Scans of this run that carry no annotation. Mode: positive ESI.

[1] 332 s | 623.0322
1) 269.9217;4
2) 289.9289;6
3) 290.9147;4
4) 331.9427;10
5) 351.9506;7
6) 353.9496;4
7) 373.9550;4
8) 393.9633;20
9) 413.9701;11
10) 415.9656;12
11) 455.9825;17
12) 457.9784;5
13) 475.9887;18
14) 477.9860;31
15) 540.0034;81
16) 541.0074;10
17) 558.0162;29
18) 623.0320;100

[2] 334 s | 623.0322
1) 289.9287;6
2) 331.9429;11
3) 351.9508;6
4) 373.9554;4
5) 393.9622;23
6) 395.9586;4
7) 413.9704;14
8) 415.9653;12
9) 455.9827;18
10) 457.9763;5
11) 475.9897;19
12) 477.9846;34
13) 478.9823;5
14) 540.0035;82
15) 541.0066;10
16) 558.0145;30
17) 559.0173;4
18) 623.0316;100

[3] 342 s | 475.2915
1) 174.9891;5
2) 251.0307;67
3) 307.0965;100
4) 308.1000;16
5) 325.1085;8
6) 363.1635;79
7) 364.1639;28
8) 419.2249;4
9) 473.3328;6

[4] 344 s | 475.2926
1) 147.0935;3
2) 251.0303;100
3) 252.0393;7
4) 269.0387;4
5) 307.0964;79
6) 308.1019;16
7) 363.1627;60
8) 364.1676;12
9) 381.1763;4
10) 419.2262;5

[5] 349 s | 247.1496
1) 83.0249;9
2) 107.0271;13
3) 124.0570;100
4) 125.0599;8
5) 148.0613;19
6) 165.0876;5

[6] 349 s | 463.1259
1) 149.0193;6
2) 167.0321;6
3) 207.0128;16
4) 223.0442;57
5) 224.0484;11
6) 225.0243;99
7) 226.0241;22
8) 227.0224;12
9) 266.9804;11
10) 281.0380;23
11) 282.0363;7
12) 283.0176;6
13) 284.9947;10
14) 299.0481;100
15) 300.0495;27
16) 301.0439;11
17) 355.0605;7
18) 356.0595;8

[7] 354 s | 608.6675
1) 296.3143;16
2) 297.3257;6
3) 338.3698;5
4) 352.3818;21
5) 590.6520;7
6) 608.6703;100

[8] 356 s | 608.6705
1) 296.3175;11
2) 300.3065;4
3) 352.3842;22
4) 353.3919;5
5) 437.1844;4
6) 590.6589;6
7) 608.6703;100

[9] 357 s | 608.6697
1) 164.9013;3
2) 296.3194;23
3) 352.3906;9
4) 353.3918;4
5) 356.3794;6
6) 590.6641;5
7) 608.6703;100

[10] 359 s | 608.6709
1) 296.3189;17
2) 297.3249;8
3) 300.3134;4
4) 352.3824;16
5) 353.3920;3
6) 590.6558;7
7) 591.6566;7
8) 608.6699;100

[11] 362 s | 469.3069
1) 283.2461;5
2) 311.2814;19
3) 368.3421;19
4) 369.3442;9
5) 469.3089;100

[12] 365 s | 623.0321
1) 269.9236;4
2) 289.9309;6
3) 331.9432;12
4) 333.9371;4
5) 351.9484;8
6) 373.9553;4
7) 393.9631;19
8) 395.9596;4
9) 413.9693;13
10) 415.9660;12
11) 455.9827;18
12) 457.9796;7
13) 475.9900;19
14) 477.9850;35
15) 540.0038;92
16) 541.0065;9
17) 558.0153;27
18) 623.0317;100

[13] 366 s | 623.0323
1) 287.9344;4
2) 289.9297;5
3) 290.9138;4
4) 331.9432;9
5) 351.9515;7
6) 353.9446;4
7) 393.9630;19
8) 395.9586;4
9) 413.9704;11
10) 415.9661;13
11) 455.9834;16
12) 457.9796;6
13) 475.9896;18
14) 477.9856;34
15) 540.0047;83
16) 541.0074;10
17) 558.0141;27
18) 623.0320;100

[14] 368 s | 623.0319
1) 289.9291;6
2) 290.9141;4
3) 291.9242;4
4) 331.9433;10
5) 351.9511;7
6) 393.9621;20
7) 413.9693;12
8) 415.9661;11
9) 455.9826;17
10) 457.9776;5
11) 475.9890;19
12) 477.9848;34
13) 478.9810;4
14) 540.0037;83
15) 541.0065;10
16) 558.0147;29
17) 559.0194;4
18) 623.0319;100

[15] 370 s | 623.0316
1) 289.9287;6
2) 290.9141;4
3) 331.9421;9
4) 333.9388;3
5) 351.9490;7
6) 393.9631;19
7) 395.9598;4
8) 413.9699;12
9) 415.9651;11
10) 455.9826;17
11) 457.9777;5
12) 475.9902;19
13) 477.9853;34
14) 540.0033;85
15) 541.0066;9
16) 558.0142;27
17) 623.0320;100

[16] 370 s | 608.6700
1) 80.9108;3
2) 282.3022;2
3) 296.3173;28
4) 297.3196;6
5) 300.3152;3
6) 352.3853;23
7) 353.3848;6
8) 356.3777;2
9) 590.6597;11
10) 591.6603;5
11) 608.6708;100

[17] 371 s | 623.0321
1) 289.9293;6
2) 331.9424;12
3) 351.9504;7
4) 353.9453;4
5) 393.9630;19
6) 395.9591;4
7) 413.9699;11
8) 415.9663;11
9) 455.9823;15
10) 457.9810;6
11) 475.9898;20
12) 477.9846;33
13) 478.9861;4
14) 540.0035;87
15) 541.0051;10
16) 558.0143;26
17) 559.0181;4
18) 623.0323;100

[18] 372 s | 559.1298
1) 223.0437;3
2) 225.0221;2
3) 225.0419;2
4) 226.0285;2
5) 281.0398;2
6) 284.2562;2
7) 299.0455;4
8) 301.0485;2
9) 355.0547;2
10) 357.0596;3
11) 358.0634;2
12) 373.0954;2
13) 559.1298;100

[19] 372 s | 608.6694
1) 296.3192;17
2) 297.3226;3
3) 300.3150;5
4) 324.3489;2
5) 352.3856;18
6) 353.3889;7
7) 356.3799;2
8) 590.6588;7
9) 591.6559;5
10) 608.6709;100

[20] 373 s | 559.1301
1) 75.0066;2
2) 223.0439;4
3) 224.0482;2
4) 225.0265;3
5) 226.0480;2
6) 227.0236;2
7) 267.9824;2
8) 284.9947;3
9) 286.9945;7
10) 299.0502;4
11) 300.0530;3
12) 301.0476;4
13) 301.1985;2
14) 355.0607;3
15) 356.0616;3
16) 357.0585;11
17) 358.0585;2
18) 559.1285;100

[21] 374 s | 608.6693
1) 296.3174;15
2) 297.3216;3
3) 352.3841;18
4) 353.3896;4
5) 356.3787;2
6) 590.6628;7
7) 591.6636;5
8) 608.6716;100

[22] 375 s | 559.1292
1) 223.0472;5
2) 224.0443;3
3) 225.0402;7
4) 226.0229;3
5) 227.0209;4
6) 282.0330;2
7) 284.9961;3
8) 286.9985;4
9) 299.0472;7
10) 300.0470;4
11) 301.0488;3
12) 357.0570;6
13) 358.0540;2
14) 361.0206;3
15) 559.1299;100

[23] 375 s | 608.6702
1) 296.3185;20
2) 297.3208;5
3) 300.3152;4
4) 352.3464;1
5) 352.3840;15
6) 353.3867;5
7) 356.3762;2
8) 590.6605;8
9) 591.6610;2
10) 606.6895;2
11) 608.6713;100

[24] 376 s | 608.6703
1) 282.3040;1
2) 295.1067;1
3) 296.3182;24
4) 297.3219;5
5) 298.3188;2
6) 300.3132;3
7) 324.3450;1
8) 338.3755;2
9) 352.3846;22
10) 353.3876;6
11) 356.3823;2
12) 590.6578;10
13) 591.6630;5
14) 606.3923;2
15) 608.6697;100

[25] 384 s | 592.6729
1) 105.0376;3
2) 210.1277;4
3) 592.6759;100

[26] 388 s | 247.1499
1) 83.0255;6
2) 107.0285;9
3) 122.0413;4
4) 124.0568;100
5) 125.0601;11
6) 148.0612;20
7) 149.0619;9
8) 165.0869;5

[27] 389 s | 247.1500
1) 65.9930;4
2) 107.0288;12
3) 124.0570;100
4) 125.0595;5
5) 148.0597;30
6) 149.0661;4
7) 165.0887;14

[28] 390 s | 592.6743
1) 80.9144;3
2) 210.1279;4
3) 312.3126;4
4) 590.3309;3
5) 592.6763;100

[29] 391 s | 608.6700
1) 285.0032;1
2) 296.3183;22
3) 297.3226;5
4) 300.3139;1
5) 301.3130;1
6) 324.3513;2
7) 328.3387;1
8) 338.3670;1
9) 352.3841;23
10) 353.3905;5
11) 354.3918;1
12) 355.0624;1
13) 356.3818;2
14) 357.3822;1
15) 590.6553;6
16) 591.6624;3
17) 606.4568;1
18) 608.6701;100

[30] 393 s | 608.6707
1) 223.0444;1
2) 225.0254;1
3) 284.9957;1
4) 296.3197;21
5) 297.3200;4
6) 300.3136;3
7) 352.3838;20
8) 353.3885;8
9) 354.4003;1
10) 355.0612;4
11) 356.3817;2
12) 357.3810;1
13) 359.0181;1
14) 371.0946;1
15) 590.6579;7
16) 591.6623;2
17) 592.6678;1
18) 608.6715;100

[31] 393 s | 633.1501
1) 73.0093;3
2) 223.0451;8
3) 224.0428;7
4) 225.0432;4
5) 281.0382;4
6) 284.9948;3
7) 287.9957;3
8) 299.0566;3
9) 301.0499;4
10) 324.3510;10
11) 352.3823;4
12) 355.0612;8
13) 356.0641;6
14) 357.0599;12
15) 358.0621;3
16) 361.0164;4
17) 373.0880;4
18) 633.1509;100

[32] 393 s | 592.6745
1) 239.0760;3
2) 284.9988;5
3) 355.0576;4
4) 356.0609;4
5) 590.4152;3
6) 592.6756;100

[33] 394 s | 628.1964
1) 223.0436;54
2) 224.0457;9
3) 225.0263;26
4) 266.9836;9
5) 281.0366;9
6) 284.9957;35
7) 285.9949;8
8) 299.0484;50
9) 300.0498;13
10) 301.0479;9
11) 341.0073;8
12) 355.0602;100
13) 356.0599;32
14) 357.0588;14
15) 359.0169;23
16) 360.0149;8
17) 361.0169;8
18) 371.0921;15

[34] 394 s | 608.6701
1) 223.0441;3
2) 225.0235;2
3) 284.9970;5
4) 296.3187;22
5) 297.3215;5
6) 299.0483;2
7) 300.3128;2
8) 324.3514;1
9) 352.3846;20
10) 353.3891;6
11) 355.0594;9
12) 356.0586;2
13) 356.3747;2
14) 359.0215;2
15) 371.0915;2
16) 590.6569;8
17) 591.6643;4
18) 608.6703;100

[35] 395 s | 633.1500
1) 223.0448;7
2) 224.0466;5
3) 225.0266;3
4) 225.0404;3
5) 284.9962;3
6) 286.9939;4
7) 299.0483;5
8) 300.0521;3
9) 301.0475;2
10) 324.3519;3
11) 352.3836;2
12) 355.0585;7
13) 356.0647;5
14) 357.0573;15
15) 358.0563;5
16) 359.0165;3
17) 373.0863;3
18) 633.1502;100

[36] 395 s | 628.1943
1) 167.0306;12
2) 223.0451;47
3) 224.0463;14
4) 225.0263;23
5) 266.9838;15
6) 281.0376;11
7) 284.9950;42
8) 285.9942;12
9) 299.0498;50
10) 300.0486;15
11) 341.0074;12
12) 355.0606;100
13) 356.0612;38
14) 357.0592;20
15) 359.0194;24
16) 360.0220;11
17) 371.0928;25
18) 373.0807;10

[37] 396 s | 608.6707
1) 223.0451;4
2) 225.0246;3
3) 266.9831;2
4) 284.9917;5
5) 296.3179;20
6) 297.3221;6
7) 299.0495;3
8) 300.3154;2
9) 352.3844;23
10) 353.3869;5
11) 355.0591;8
12) 356.0601;1
13) 356.3790;4
14) 359.0191;4
15) 371.0884;2
16) 590.6598;7
17) 591.6625;3
18) 608.6710;100

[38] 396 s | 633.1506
1) 223.0468;10
2) 224.0450;6
3) 225.0424;5
4) 281.0396;2
5) 284.9978;7
6) 286.0016;3
7) 286.9949;2
8) 299.0479;4
9) 300.0509;3
10) 301.0471;4
11) 324.3480;4
12) 355.0625;7
13) 356.0574;6
14) 357.0581;15
15) 358.0578;4
16) 361.0168;3
17) 373.0872;4
18) 633.1497;100

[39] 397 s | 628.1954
1) 73.0086;11
2) 167.0311;10
3) 223.0452;45
4) 224.0451;17
5) 225.0240;31
6) 266.9810;15
7) 281.0372;16
8) 284.9948;42
9) 299.0489;44
10) 300.0512;20
11) 355.0591;100
12) 356.0628;30
13) 357.0584;14
14) 359.0209;28
15) 360.0217;14
16) 371.0918;22
17) 372.0937;10
18) 625.0295;7

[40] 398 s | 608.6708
1) 223.0446;1
2) 225.0267;1
3) 284.9923;1
4) 296.3185;23
5) 297.3212;5
6) 299.0451;1
7) 300.3149;2
8) 324.3563;2
9) 338.3685;2
10) 352.3855;21
11) 353.3866;5
12) 355.0606;2
13) 356.3795;3
14) 359.0154;2
15) 590.6606;7
16) 591.6646;3
17) 592.6662;1
18) 608.6707;100

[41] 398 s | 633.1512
1) 224.0466;8
2) 324.3526;20
3) 352.3858;18
4) 353.3951;8
5) 355.0559;8
6) 358.0599;5
7) 633.1508;100

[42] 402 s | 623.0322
1) 289.9297;6
2) 290.9134;4
3) 291.9259;4
4) 331.9433;11
5) 351.9503;6
6) 393.9626;21
7) 395.9578;5
8) 413.9702;13
9) 415.9655;11
10) 455.9819;15
11) 457.9775;5
12) 475.9900;19
13) 477.9840;33
14) 540.0040;81
15) 541.0066;8
16) 558.0145;28
17) 620.7082;5
18) 623.0317;100

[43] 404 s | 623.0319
1) 289.9304;6
2) 331.9436;11
3) 351.9500;7
4) 373.9571;4
5) 393.9622;19
6) 413.9709;15
7) 415.9652;12
8) 455.9819;18
9) 457.9797;6
10) 475.9895;20
11) 477.9847;36
12) 478.9854;4
13) 540.0038;91
14) 541.0063;10
15) 558.0155;30
16) 559.0184;4
17) 620.7056;6
18) 623.0319;100

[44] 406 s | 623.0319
1) 289.9311;6
2) 290.9146;4
3) 329.9477;4
4) 331.9431;9
5) 351.9493;7
6) 373.9562;4
7) 393.9630;17
8) 413.9704;12
9) 415.9658;12
10) 455.9821;16
11) 457.9764;5
12) 475.9893;17
13) 477.9849;29
14) 540.0040;80
15) 541.0056;9
16) 558.0150;26
17) 620.7068;6
18) 623.0314;100

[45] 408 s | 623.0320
1) 289.9296;5
2) 329.9470;4
3) 331.9434;9
4) 351.9498;6
5) 373.9560;4
6) 393.9632;19
7) 413.9701;12
8) 415.9662;11
9) 455.9814;13
10) 457.9774;5
11) 475.9890;17
12) 477.9849;30
13) 540.0042;80
14) 541.0073;9
15) 558.0156;26
16) 620.7104;6
17) 623.0322;100

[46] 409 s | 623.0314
1) 125.9628;3
2) 289.9299;4
3) 331.9427;8
4) 351.9500;7
5) 353.9465;4
6) 393.9628;18
7) 413.9716;12
8) 415.9664;11
9) 455.9822;17
10) 457.9767;5
11) 475.9895;16
12) 477.9843;30
13) 478.9854;4
14) 540.0038;77
15) 541.0057;8
16) 558.0148;26
17) 620.7061;6
18) 623.0307;100

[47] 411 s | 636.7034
1) 85.0648;2
2) 184.8685;3
3) 324.3514;13
4) 325.3543;3
5) 352.3874;11
6) 353.3882;3
7) 356.3868;2
8) 618.6984;6
9) 619.6960;3
10) 633.1494;2
11) 635.1504;4
12) 636.7024;100

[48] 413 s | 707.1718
1) 73.0096;3
2) 223.0435;4
3) 224.0461;2
4) 225.0368;4
5) 268.9857;3
6) 282.0351;3
7) 285.9954;3
8) 301.0457;2
9) 341.0075;2
10) 355.0627;6
11) 356.0591;6
12) 357.0583;11
13) 358.0549;3
14) 359.0235;3
15) 361.0188;5
16) 373.0890;3
17) 431.0846;3
18) 707.1705;100

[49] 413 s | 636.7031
1) 283.2502;3
2) 324.3523;13
3) 325.3553;2
4) 328.3477;2
5) 352.3837;14
6) 353.3903;4
7) 356.3817;2
8) 618.6874;8
9) 619.7061;5
10) 634.1526;2
11) 635.1444;3
12) 636.7035;100

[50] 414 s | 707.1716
1) 223.0468;4
2) 225.0316;3
3) 284.9935;2
4) 286.9973;3
5) 299.0511;5
6) 300.0502;3
7) 301.0468;6
8) 302.0480;3
9) 355.0598;7
10) 356.0562;5
11) 357.0570;9
12) 358.0576;2
13) 359.0157;4
14) 360.0197;3
15) 361.0182;5
16) 430.0775;2
17) 431.0756;4
18) 707.1702;100

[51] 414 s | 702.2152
1) 167.0307;9
2) 223.0452;33
3) 224.0466;9
4) 225.0243;16
5) 266.9861;11
6) 281.0374;9
7) 284.9949;25
8) 299.0510;37
9) 300.0494;11
10) 341.0061;10
11) 355.0595;100
12) 356.0623;38
13) 357.0601;15
14) 359.0183;35
15) 360.0205;11
16) 371.0923;21
17) 372.0951;8
18) 429.0808;18

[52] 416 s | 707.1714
1) 149.0180;2
2) 223.0452;4
3) 225.0431;3
4) 284.9942;2
5) 286.9937;2
6) 299.0483;4
7) 300.0556;3
8) 301.0507;3
9) 355.0603;7
10) 356.0616;8
11) 357.0573;8
12) 358.0594;3
13) 359.0198;4
14) 360.0190;3
15) 361.0159;4
16) 373.0909;3
17) 431.0811;3
18) 707.1702;100

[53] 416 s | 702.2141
1) 167.0320;8
2) 223.0447;40
3) 225.0255;16
4) 281.0369;8
5) 284.9948;30
6) 299.0502;36
7) 300.0495;10
8) 341.0060;10
9) 355.0593;100
10) 356.0609;23
11) 357.0587;20
12) 359.0192;41
13) 360.0170;13
14) 361.0172;8
15) 371.0919;22
16) 372.0913;8
17) 429.0804;20
18) 430.0868;9

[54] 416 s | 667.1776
1) 73.0068;14
2) 167.0287;14
3) 221.0651;11
4) 225.0243;22
5) 239.0804;15
6) 284.9923;19
7) 285.9968;8
8) 299.0507;9
9) 341.0045;13
10) 352.3801;26
11) 355.0628;22
12) 359.0200;76
13) 360.0192;25
14) 361.0144;12
15) 418.9854;9
16) 429.0841;19
17) 622.0258;16
18) 664.7366;100

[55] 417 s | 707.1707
1) 223.0455;6
2) 225.0258;2
3) 282.0341;2
4) 284.9959;4
5) 286.9979;3
6) 299.0489;3
7) 300.0526;3
8) 301.0469;3
9) 355.0619;6
10) 356.0586;6
11) 357.0572;11
12) 359.0163;5
13) 360.0233;3
14) 361.0196;5
15) 362.0190;3
16) 373.0941;4
17) 431.0780;2
18) 707.1702;100

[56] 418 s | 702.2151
1) 223.0445;40
2) 225.0249;14
3) 281.0334;10
4) 284.9958;31
5) 299.0496;58
6) 300.0501;13
7) 303.0090;9
8) 341.0063;10
9) 355.0595;100
10) 356.0625;25
11) 357.0566;23
12) 359.0214;36
13) 360.0196;17
14) 361.0184;13
15) 371.0913;25
16) 372.0911;10
17) 429.0816;33
18) 445.1134;10

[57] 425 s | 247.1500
1) 107.0284;11
2) 124.0570;100
3) 125.0575;8
4) 148.0591;25
5) 149.0637;3
6) 165.0882;6
7) 206.1205;3

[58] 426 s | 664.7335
1) 136.0323;7
2) 284.8019;12
3) 352.3862;22
4) 353.3875;9
5) 383.1373;6
6) 439.1956;14
7) 440.2000;6
8) 495.2610;51
9) 496.2697;9
10) 551.3248;20
11) 552.3308;7
12) 607.3933;24
13) 608.3892;6
14) 622.0383;10
15) 661.4495;6
16) 662.2590;5
17) 664.7336;100

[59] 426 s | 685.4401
1) 184.8662;5
2) 191.0447;5
3) 191.8805;6
4) 359.0138;8
5) 685.4391;100

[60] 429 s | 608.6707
1) 282.3024;1
2) 296.3178;20
3) 297.3231;5
4) 298.3268;1
5) 300.3147;2
6) 324.3543;2
7) 338.3692;1
8) 339.3666;1
9) 352.3846;20
10) 353.3869;6
11) 354.3933;1
12) 356.3794;2
13) 357.3859;1
14) 590.6578;6
15) 591.6619;3
16) 606.6862;1
17) 608.6697;100

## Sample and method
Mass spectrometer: impact HD
Study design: Extracts of Trachymyrmex septentrionalis fungus gardens were collected on sampling trips in New Jersey (2017) and North Carolina (2019) and profiled by LC-MS/MS. The design is observational, comparing sampling region and garden chamber, with blanks, QC and standards included.
Sample: run type: blank
Dataset: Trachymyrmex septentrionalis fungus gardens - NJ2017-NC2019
